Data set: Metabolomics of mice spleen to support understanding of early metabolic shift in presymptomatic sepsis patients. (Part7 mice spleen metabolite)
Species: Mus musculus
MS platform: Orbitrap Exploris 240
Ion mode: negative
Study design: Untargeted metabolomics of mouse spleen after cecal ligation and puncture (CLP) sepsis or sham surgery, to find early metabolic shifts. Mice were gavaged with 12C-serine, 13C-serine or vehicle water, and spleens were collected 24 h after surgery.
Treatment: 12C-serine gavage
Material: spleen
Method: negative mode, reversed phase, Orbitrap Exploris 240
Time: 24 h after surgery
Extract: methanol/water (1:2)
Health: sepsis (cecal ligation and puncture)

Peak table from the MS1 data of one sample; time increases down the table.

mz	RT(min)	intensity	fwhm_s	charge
334.023	5.13	6.4e4	3	-
446.980	5.13	6.2e4	3	-
404.005	5.13	6.0e4	3	-
237.088	5.14	4.3e5	3	1
309.113	5.14	2.2e5	3	-
385.257	5.14	1.8e5	3	-
378.040	5.14	1.0e5	3	-
332.146	5.14	6.4e4	3	-
376.066	5.16	4.3e5	3	-
294.110	5.16	4.3e5	3	-
125.873	5.16	2.3e5	9	-
423.037	5.16	1.3e5	3	-
413.008	5.16	1.1e5	3	-
339.838	5.16	7.0e4	71	-
366.215	5.16	5.5e4	3	-
404.976	5.16	4.9e4	3	-
401.216	5.17	8.1e4	3	-
369.976	5.17	6.1e4	3	-
273.065	5.17	5.7e4	5	-
388.134	5.18	4.5e5	3	-
312.115	5.18	2.6e5	2	-
212.104	5.18	2.1e5	4	1
359.947	5.18	1.3e5	3	-
337.137	5.18	1.2e5	3	-
320.146	5.18	9.8e4	3	-
361.944	5.18	8.0e4	3	-
419.063	5.18	7.0e4	3	-
316.899	5.18	5.9e4	3	-
257.819	5.18	5.6e4	7	-
465.211	5.18	5.1e4	3	-
385.972	5.19	3.9e5	4	1
375.943	5.19	3.8e5	3	1
365.071	5.19	3.2e5	3	1
411.920	5.19	2.0e5	3	-
413.917	5.19	1.8e5	3	-
287.055	5.19	1.3e5	3	-
319.066	5.19	1.3e5	3	-
343.199	5.19	1.2e5	3	-
367.048	5.19	7.3e4	3	-
399.008	5.19	6.7e4	3	-
496.934	5.19	5.9e4	3	-
415.914	5.19	5.6e4	3	-
255.822	5.19	5.5e4	11	-
398.950	5.19	5.4e4	3	-
857.955	5.20	6.6e4	3	2
373.173	5.20	5.7e4	3	-
219.845	5.21	1.4e5	11	-
207.837	5.21	8.2e4	7	-
522.268	5.21	5.5e4	3	-
238.858	5.22	8.6e4	16	-
459.997	5.22	7.9e4	3	-
553.238	5.22	7.2e4	3	-
313.971	5.23	4.6e5	3	-
324.097	5.23	3.9e5	3	-
308.125	5.23	3.9e5	3	-
329.220	5.23	3.2e5	3	1
288.120	5.23	2.3e5	3	-
286.026	5.23	2.3e5	3	-
287.034	5.23	2.2e5	3	-
351.116	5.23	1.8e5	3	-
275.997	5.23	1.5e5	3	-
326.094	5.23	1.3e5	3	-
143.119	5.23	9.5e4	3	-
303.078	5.23	8.7e4	3	-
289.034	5.23	7.8e4	2	-
255.096	5.23	7.8e4	2	-
315.968	5.23	7.5e4	3	-
334.980	5.23	7.2e4	3	-
389.990	5.23	7.0e4	3	-
400.019	5.23	6.9e4	2	-
320.007	5.23	6.8e4	2	-
330.036	5.23	5.4e4	3	-
371.071	5.24	1.8e5	3	-
277.005	5.24	1.5e5	3	-
345.092	5.24	6.1e4	3	-
355.235	5.24	5.7e4	5	-
667.281	5.25	3.7e5	3	1
412.020	5.25	3.2e5	3	1
411.012	5.25	3.0e5	3	-
302.066	5.25	2.8e5	3	-
329.085	5.25	2.2e5	3	-
142.051	5.25	2.0e5	3	-
334.077	5.25	1.4e5	3	-
366.014	5.25	9.5e4	3	-
304.063	5.25	8.3e4	3	-
401.990	5.25	8.0e4	3	-
449.215	5.25	7.1e4	3	-
343.199	5.25	7.0e4	3	-
511.945	5.25	5.2e4	3	-
400.983	5.27	1.5e5	3	-
390.954	5.27	1.4e5	3	-
362.042	5.27	1.2e5	3	-
134.988	5.27	9.6e4	44	-
725.846	5.27	8.8e4	3	-
392.952	5.27	6.9e4	3	-
426.931	5.27	5.1e4	3	-
215.868	5.28	3.3e5	4	-
227.894	5.28	2.4e5	16	-
217.866	5.28	2.2e5	4	-
197.902	5.28	1.3e5	13	-
